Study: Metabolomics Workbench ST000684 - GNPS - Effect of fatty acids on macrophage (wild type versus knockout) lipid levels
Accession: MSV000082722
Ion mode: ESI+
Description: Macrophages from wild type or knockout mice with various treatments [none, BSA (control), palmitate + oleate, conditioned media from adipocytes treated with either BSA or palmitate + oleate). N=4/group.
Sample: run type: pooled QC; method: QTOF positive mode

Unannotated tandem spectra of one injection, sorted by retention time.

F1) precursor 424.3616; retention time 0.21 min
ProductMz | RA
89.0594 | 10
133.0833 | 15
177.1107 | 5
239.1448 | 75
407.3312 | 38
424.3572 | 100

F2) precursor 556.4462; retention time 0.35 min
ProductMz | RA
89.0592 | 10
133.0839 | 21
177.1097 | 11
221.1352 | 4
283.1672 | 3
301.1402 | 3
327.1953 | 4
371.2233 | 100
539.2656 | 3
539.4066 | 22

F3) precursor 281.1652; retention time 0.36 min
ProductMz | RA
121.0279 | 3
123.0355 | 3
149.0229 | 59
150.0260 | 91
151.0273 | 100
205.0821 | 5
206.0870 | 10
207.0898 | 20

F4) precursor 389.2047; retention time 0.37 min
ProductMz | RA
88.1121 | 10
89.0609 | 9
90.0622 | 3
133.0830 | 12
134.0890 | 5
177.1127 | 6
178.1131 | 4
225.0310 | 12
266.1631 | 3
268.9943 | 6
301.1364 | 4
307.0414 | 12
307.1090 | 5
329.0130 | 8
372.2308 | 100

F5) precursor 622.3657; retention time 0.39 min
ProductMz | RA
135.0032 | 57
275.0620 | 72
288.1415 | 62
293.2053 | 41
299.0139 | 44
304.1267 | 77
329.0148 | 90
343.1115 | 27
366.1393 | 35
366.1562 | 49
375.9949 | 36
376.0442 | 36
390.9692 | 29
393.0567 | 29
399.1693 | 29
458.0910 | 55
510.1994 | 33
510.2632 | 41
540.1151 | 34
540.1893 | 33
540.2595 | 34
561.9746 | 65
562.1347 | 78
562.2272 | 100
604.2170 | 41
605.2814 | 45
605.3668 | 36
605.3808 | 36

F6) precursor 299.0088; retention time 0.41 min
ProductMz | RA
69.0346 | 16
83.0483 | 6
85.0298 | 6
104.9921 | 7
107.0845 | 33
111.0432 | 11
129.0539 | 28
130.9369 | 13
135.0020 | 100
135.0801 | 86
136.0820 | 18
147.0651 | 26
153.0545 | 6
165.0747 | 49
186.9994 | 19
211.0581 | 7
211.1200 | 6
217.0816 | 30
217.0999 | 6
225.1047 | 12
239.1192 | 10
255.1326 | 13
264.1320 | 17
267.1201 | 6
271.1423 | 12
281.1300 | 9
282.1407 | 40
299.0110 | 70

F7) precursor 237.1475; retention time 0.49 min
ProductMz | RA
98.9745 | 5
158.9954 | 4
165.0693 | 3
177.0654 | 4
178.0714 | 4
179.0704 | 8
191.0744 | 5
192.0809 | 28
193.0907 | 21
194.0961 | 100
219.1404 | 4
237.1458 | 32

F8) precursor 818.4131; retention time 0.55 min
ProductMz | RA
119.0851 | 10
281.1370 | 6
387.1808 | 27
404.2062 | 17
415.2112 | 100
432.2375 | 53
818.4124 | 32

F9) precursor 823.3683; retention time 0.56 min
ProductMz | RA
409.1613 | 23
437.1933 | 100
823.3674 | 32

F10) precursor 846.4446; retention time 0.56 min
ProductMz | RA
119.0847 | 14
135.0795 | 7
281.1380 | 15
295.1174 | 5
397.2014 | 5
415.2103 | 100
432.2371 | 57
846.4420 | 20

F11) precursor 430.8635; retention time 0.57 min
ProductMz | RA
119.0824 | 7
129.0547 | 6
133.0635 | 100
135.0813 | 5
151.0749 | 6
279.1234 | 19
280.1278 | 4
297.1320 | 92
413.2049 | 4
414.1987 | 16
415.2129 | 11

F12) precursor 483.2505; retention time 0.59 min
ProductMz | RA
69.0460 | 24
119.0845 | 12
135.0814 | 3
281.1377 | 2
415.2125 | 27
423.2319 | 2
429.3370 | 2
430.3253 | 2
448.3636 | 1
465.3474 | 1
481.7024 | 1
481.7152 | 1
483.2501 | 100

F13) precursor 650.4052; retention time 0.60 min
ProductMz | RA
119.0849 | 4
219.1737 | 41
281.1320 | 2
337.1073 | 1
415.2132 | 16
432.2330 | 3
633.4329 | 2
650.4055 | 100

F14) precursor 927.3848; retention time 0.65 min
ProductMz | RA
453.1590 | 5
513.1807 | 100
867.3669 | 19
927.3872 | 59

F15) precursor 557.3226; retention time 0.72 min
ProductMz | RA
133.0855 | 4
143.1176 | 80
143.1537 | 100
229.0564 | 6
363.1276 | 15
371.2260 | 8
372.2341 | 8
437.1920 | 45
453.1587 | 8
497.2018 | 41
522.4012 | 4

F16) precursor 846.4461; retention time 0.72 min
ProductMz | RA
119.0856 | 12
135.0805 | 5
281.1387 | 11
295.1182 | 3
397.2017 | 4
415.2111 | 100
432.2377 | 45
846.4422 | 16

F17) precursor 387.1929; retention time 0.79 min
ProductMz | RA
83.0508 | 3
175.0150 | 27
227.0462 | 3
231.0772 | 6
275.0688 | 8
313.1218 | 6
314.1227 | 20
331.1322 | 85
370.1851 | 37
387.1949 | 100

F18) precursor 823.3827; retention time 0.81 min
ProductMz | RA
409.1752 | 22
437.1947 | 100
823.3826 | 52

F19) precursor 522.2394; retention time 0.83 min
ProductMz | RA
260.9922 | 4
337.0227 | 9
393.0861 | 38
437.1953 | 4
449.1498 | 100
505.2143 | 9
522.2393 | 19

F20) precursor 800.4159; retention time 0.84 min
ProductMz | RA
119.0848 | 8
281.1380 | 5
313.1193 | 11
369.1830 | 51
386.2102 | 29
415.2118 | 100
432.2381 | 27
449.1487 | 4
800.4158 | 32

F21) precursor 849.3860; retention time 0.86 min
ProductMz | RA
119.0850 | 4
415.2113 | 13
416.2157 | 26
417.2159 | 26
418.2209 | 12
432.2382 | 5
433.2400 | 8
434.2430 | 8
435.1773 | 88
435.3027 | 4
437.1920 | 100
849.3897 | 77

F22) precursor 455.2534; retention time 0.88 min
ProductMz | RA
59.0629 | 18
402.3099 | 1
420.3194 | 1
437.3304 | 1
438.3271 | 1
438.3520 | 1
455.2562 | 100

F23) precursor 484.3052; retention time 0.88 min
ProductMz | RA
69.0463 | 3
88.1130 | 30
119.0856 | 1
133.0977 | 1
273.2583 | 1
279.2344 | 1
283.1787 | 1
371.3296 | 1
385.3517 | 1
389.3425 | 4
395.3277 | 2
403.3594 | 15
413.3424 | 16
416.2130 | 3
431.3528 | 24
449.3626 | 26
466.3698 | 1
467.3733 | 26
484.3062 | 100

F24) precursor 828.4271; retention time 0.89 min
ProductMz | RA
119.0857 | 12
263.1287 | 12
397.2033 | 91
414.2281 | 100
415.2134 | 27
432.2410 | 18
437.1957 | 7
438.2001 | 3
828.4374 | 48

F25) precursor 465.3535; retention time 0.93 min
ProductMz | RA
59.0631 | 13
69.0472 | 12
119.0785 | 2
175.0114 | 2
199.1494 | 2
279.2348 | 3
301.1439 | 4
303.2367 | 2
305.2524 | 2
317.2546 | 4
335.2275 | 2
337.0345 | 2
343.2244 | 2
349.0941 | 9
385.2944 | 6
387.3181 | 4
397.2091 | 4
401.3270 | 3
401.3493 | 7
405.1705 | 25
405.2078 | 7
405.2368 | 2
411.3267 | 14
429.3359 | 31
447.3549 | 31
448.2103 | 11
463.7214 | 4
465.3559 | 100

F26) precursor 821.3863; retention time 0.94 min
ProductMz | RA
407.1831 | 100
437.1945 | 86
479.2453 | 3
821.3888 | 53

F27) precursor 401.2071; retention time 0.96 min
ProductMz | RA
59.0619 | 52
88.1122 | 16
89.1171 | 4
133.0634 | 3
233.1189 | 4
234.1205 | 2
239.1282 | 2
240.1349 | 2
312.1818 | 2
341.0946 | 2
341.2052 | 2
345.1331 | 4
383.1852 | 2
383.2798 | 5
384.1875 | 4
401.2076 | 100

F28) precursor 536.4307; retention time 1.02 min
ProductMz | RA
105.0698 | 4
133.0629 | 5
187.1443 | 4
205.1601 | 4
223.1675 | 22
277.2162 | 15
279.1209 | 5
364.1773 | 3
371.2849 | 5
391.2868 | 5
393.0841 | 18
399.1766 | 11
405.3002 | 12
407.3214 | 3
449.1505 | 26
465.3767 | 16
483.3828 | 21
501.3955 | 100
518.3783 | 5
519.2390 | 38
519.4063 | 18

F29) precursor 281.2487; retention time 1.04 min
ProductMz | RA
57.0702 | 4
109.1035 | 3
121.0282 | 3
123.0330 | 3
133.0644 | 3
149.0227 | 50
150.0247 | 75
151.0266 | 100
206.0887 | 6
207.0911 | 20
245.2271 | 4
263.1991 | 3
263.2335 | 9
281.2468 | 24

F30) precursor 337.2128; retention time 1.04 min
ProductMz | RA
59.0619 | 100
119.0842 | 3
133.0636 | 10
159.1154 | 5
187.1086 | 6
279.0919 | 5
337.2165 | 99

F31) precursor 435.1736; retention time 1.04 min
ProductMz | RA
59.0602 | 2
67.0594 | 1
109.0965 | 1
119.0840 | 7
120.0913 | 4
121.0987 | 2
160.1258 | 2
183.1028 | 1
228.9980 | 1
303.2299 | 1
374.9363 | 1
375.1891 | 6
377.1277 | 1
382.3205 | 3
389.3284 | 2
389.3437 | 4
394.3069 | 2
400.3091 | 3
405.7111 | 1
417.2792 | 3
417.3470 | 4
418.2156 | 13
418.2350 | 4
418.3004 | 4
435.1718 | 100

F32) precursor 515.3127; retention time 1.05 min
ProductMz | RA
59.0625 | 10
100.1098 | 1
101.1065 | 2
301.1385 | 1
335.1294 | 1
457.2964 | 1
497.2950 | 1
513.6793 | 1
515.3129 | 100

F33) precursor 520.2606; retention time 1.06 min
ProductMz | RA
184.0717 | 100
447.1709 | 4
502.3273 | 8
503.2292 | 40
520.2589 | 6

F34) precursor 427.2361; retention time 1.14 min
ProductMz | RA
59.0625 | 21
88.1104 | 2
119.0838 | 4
133.0641 | 2
134.0659 | 1
262.9883 | 1
292.1689 | 2
307.2054 | 1
340.1718 | 1
344.9904 | 1
367.1317 | 2
367.1763 | 2
373.3026 | 1
383.1779 | 2
409.3303 | 2
410.2117 | 1
410.3375 | 2
413.0453 | 2
427.2397 | 100

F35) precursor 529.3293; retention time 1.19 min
ProductMz | RA
59.0611 | 5
59.0683 | 1
119.0872 | 1
146.9806 | 1
166.0950 | 1
250.1802 | 1
282.2412 | 1
293.9990 | 1
337.2804 | 1
350.3014 | 4
380.2960 | 3
400.1599 | 1
457.2248 | 2
457.2505 | 1
469.2429 | 1
471.1656 | 1
476.3898 | 2
483.2552 | 5
494.3630 | 2
494.3862 | 4
511.3834 | 3
512.3763 | 3
512.4027 | 5
512.4250 | 1
516.2688 | 1
516.3152 | 7
520.8714 | 2
529.3317 | 100

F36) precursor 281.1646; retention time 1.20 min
ProductMz | RA
121.0298 | 4
122.0305 | 4
123.0345 | 5
149.0221 | 52
150.0260 | 85
151.0273 | 100
205.0862 | 3
206.0869 | 6
207.0911 | 17
263.2353 | 6
281.1629 | 33

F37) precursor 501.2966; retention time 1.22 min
ProductMz | RA
59.0621 | 23
104.1055 | 1
119.0800 | 1
135.1157 | 1
277.1790 | 1
367.2573 | 1
405.3040 | 2
415.2207 | 1
419.1703 | 1
420.3776 | 1
433.1124 | 3
442.2676 | 1
448.3575 | 2
456.2822 | 1
465.3595 | 1
465.3784 | 2
466.3474 | 1
484.3704 | 1
501.2957 | 100

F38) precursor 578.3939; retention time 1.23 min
ProductMz | RA
184.0721 | 15
502.3287 | 7
520.3396 | 100
578.3941 | 14

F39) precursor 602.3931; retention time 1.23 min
ProductMz | RA
184.0718 | 11
526.3293 | 6
544.3409 | 100
602.3940 | 15

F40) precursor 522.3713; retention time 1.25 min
ProductMz | RA
86.0967 | 4
104.1066 | 20
105.1098 | 8
124.9983 | 5
184.0722 | 100
185.0756 | 45
186.0772 | 33
339.2804 | 4
504.3337 | 65

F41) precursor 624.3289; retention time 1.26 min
ProductMz | RA
104.1098 | 4
337.2810 | 4
461.2091 | 27
483.2530 | 55
503.1923 | 16
507.2439 | 5
521.2076 | 6
526.3625 | 4
542.3238 | 100
564.2902 | 10
564.3087 | 8
564.3322 | 5
566.3015 | 4
571.4340 | 7
589.4459 | 4
607.4429 | 3

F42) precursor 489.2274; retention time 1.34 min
ProductMz | RA
59.0622 | 24
105.0678 | 1
119.0867 | 6
120.0893 | 3
133.0628 | 1
135.0783 | 3
249.1128 | 1
281.1363 | 1
282.1354 | 2
338.2024 | 1
392.3387 | 1
398.2111 | 1
415.1958 | 1
415.2163 | 2
416.2143 | 14
418.3757 | 2
422.3381 | 1
429.2497 | 1
430.2579 | 1
431.1873 | 1
436.3903 | 2
453.3864 | 2
471.3437 | 3
472.2790 | 25
472.3409 | 2
472.3682 | 1
472.3868 | 2
489.2296 | 100

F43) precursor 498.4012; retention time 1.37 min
ProductMz | RA
86.0975 | 3
125.0007 | 4
184.0723 | 100
185.0753 | 50
186.0765 | 36
327.2016 | 9
480.3319 | 11
481.3801 | 11

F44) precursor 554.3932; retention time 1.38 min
ProductMz | RA
184.0727 | 38
478.3268 | 4
496.3411 | 100
554.3930 | 19

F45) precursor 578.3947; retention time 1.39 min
ProductMz | RA
184.0723 | 10
502.3283 | 7
520.3404 | 100
578.3938 | 16

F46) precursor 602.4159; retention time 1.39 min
ProductMz | RA
184.0725 | 7
526.3298 | 6
544.3384 | 100

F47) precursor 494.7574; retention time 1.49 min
ProductMz | RA
59.0588 | 15
86.0029 | 4
87.0400 | 4
133.0859 | 14
184.0742 | 36
279.2216 | 7
283.2620 | 7
430.3729 | 33
431.3499 | 25
431.3851 | 8
458.4047 | 8
459.3586 | 34
459.4009 | 59
475.1712 | 17
476.3904 | 65
477.3167 | 26
477.3812 | 65
477.4160 | 100

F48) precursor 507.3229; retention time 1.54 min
ProductMz | RA
104.1060 | 9
184.0722 | 15
313.2733 | 4
459.2497 | 33
462.2817 | 7
478.3311 | 15
496.3419 | 100
497.3488 | 9
498.3196 | 4

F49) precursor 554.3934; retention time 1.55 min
ProductMz | RA
184.0726 | 14
478.3303 | 10
496.3403 | 100
554.3953 | 14

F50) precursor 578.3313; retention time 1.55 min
ProductMz | RA
104.1054 | 9
147.0777 | 1
184.0706 | 3
184.0853 | 1
221.0106 | 2
240.0960 | 2
283.2433 | 1
313.2874 | 1
403.1976 | 1
413.3105 | 2
415.2220 | 4
459.2463 | 2
462.2823 | 9
502.3607 | 3
518.3205 | 7
518.3532 | 1
519.2662 | 1
520.3439 | 28
521.3549 | 4
522.3625 | 1
526.3054 | 7
526.7935 | 2
526.8165 | 3
560.3371 | 2
561.2663 | 4
561.3165 | 2
561.4235 | 2
578.3339 | 100

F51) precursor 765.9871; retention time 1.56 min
ProductMz | RA
459.2494 | 24
518.3235 | 100
519.3262 | 14
765.9893 | 22
